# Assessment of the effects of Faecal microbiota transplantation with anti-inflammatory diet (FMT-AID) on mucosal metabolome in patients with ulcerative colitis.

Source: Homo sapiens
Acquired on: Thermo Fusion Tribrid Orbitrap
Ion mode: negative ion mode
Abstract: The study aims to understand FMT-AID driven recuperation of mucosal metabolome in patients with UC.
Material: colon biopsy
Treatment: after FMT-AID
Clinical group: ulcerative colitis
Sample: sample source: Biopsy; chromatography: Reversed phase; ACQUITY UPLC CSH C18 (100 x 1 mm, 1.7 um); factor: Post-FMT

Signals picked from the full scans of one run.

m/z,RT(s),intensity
89.173,657,5.6e4
249.186,657,5.2e4
512.339,657,4.0e4
870.550,657,3.2e4
816.578,657,3.1e4
773.535,657,2.4e4
89.285,657,2.3e4
369.160,657,2.3e4
89.174,657,2.3e4
319.192,657,2.2e4
736.494,657,2.1e4
307.256,657,1.9e4
195.139,657,1.7e4
329.270,657,1.3e4
712.493,657,1.3e4
173.926,657,1.3e4
171.947,657,1.2e4
217.952,657,1.1e4
434.268,659,1.4e5
614.348,659,8.5e4
513.276,659,4.3e4
689.525,659,4.0e4
790.563,659,2.8e4
852.579,659,2.7e4
325.174,659,2.4e4
696.499,659,2.4e4
793.537,659,2.2e4
615.403,659,2.1e4
762.566,659,2.1e4
600.325,659,1.4e4
164.927,659,1.4e4
129.936,659,1.3e4
447.253,659,1.3e4
185.118,659,1.2e4
819.553,659,1.1e4
598.507,661,8.7e4
581.256,661,2.2e4
339.254,661,1.8e4
116.072,661,1.1e4
480.311,662,2.2e5
626.278,662,1.6e5
557.322,662,1.2e5
676.307,662,9.8e4
612.263,662,8.1e4
485.282,662,7.9e4
325.239,662,7.1e4
598.291,662,4.6e4
512.301,662,3.9e4
398.328,662,3.8e4
325.275,662,1.9e4
114.056,662,1.4e4
422.269,664,2.3e5
590.348,664,1.8e5
540.357,664,9.3e4
503.266,664,3.1e4
410.177,664,1.9e4
480.301,666,2.1e5
552.205,666,1.3e5
563.506,666,4.5e4
355.265,666,4.3e4
478.272,666,3.9e4
313.275,666,2.3e4
646.429,666,2.2e4
468.183,666,2.2e4
271.228,667,2.2e5
327.255,667,1.5e5
383.354,667,1.1e5
349.237,667,8.8e4
513.323,667,7.6e4
429.180,667,5.3e4
257.213,667,4.6e4
588.478,667,3.7e4
623.538,667,3.4e4
423.253,667,3.1e4
379.180,667,2.8e4
417.224,667,2.4e4
820.778,667,2.1e4
100.935,667,2.1e4
431.175,667,1.9e4
337.206,667,1.8e4
419.258,667,1.5e4
375.291,669,1.7e5
249.150,669,1.3e5
443.279,669,1.0e5
393.279,669,2.4e4
603.524,669,1.8e4
339.327,669,1.4e4
556.496,669,1.3e4
652.515,669,1.3e4
758.425,671,1.9e5
77.270,671,1.0e5
293.180,671,8.7e4
717.411,671,6.6e4
327.192,671,6.5e4
403.307,671,3.3e4
325.174,671,2.7e4
490.292,671,1.8e4
341.270,671,1.7e4
339.188,671,1.4e4
450.272,671,1.4e4
